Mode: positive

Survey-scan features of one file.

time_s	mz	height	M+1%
907	101.513	4.2e1	-
907	564.558	2.7e1	-
907	618.593	2.2e1	-
907	565.562	1.7e1	-
907	110.526	6.1e0	-
908	551.562	2.1e1	-
908	511.511	1.9e1	-
908	553.552	1.6e1	-
908	584.538	9.1e0	-
908	570.583	1.6e1	-
908	228.198	7.1e0	-
908	147.944	6.1e0	-
909	620.635	2.3e1	-
909	157.001	1.5e1	-
909	521.492	1.3e1	-
909	101.014	3.9e1	-
909	550.546	3.7e1	-
909	114.018	2.6e1	-
909	554.573	2.6e1	-
909	181.998	8.1e0	-
910	507.268	2.2e1	-
910	927.256	1.6e1	-
910	610.622	1.7e1	-
910	131.536	7.1e0	-
911	536.522	2.3e1	-
911	302.906	1.5e1	-
911	638.676	1.5e1	-
911	593.580	1.4e1	-
911	637.650	1.2e1	-
911	651.667	1.0e1	-
911	604.590	2.8e1	-
911	525.524	2.6e1	-
911	526.535	2.4e1	-
911	506.476	2.2e1	-
911	546.513	2.1e1	-
911	560.528	1.8e1	-
911	103.961	1.5e1	-
911	598.635	1.0e1	-
911	704.726	7.1e0	-
911	102.097	6.9e0	-
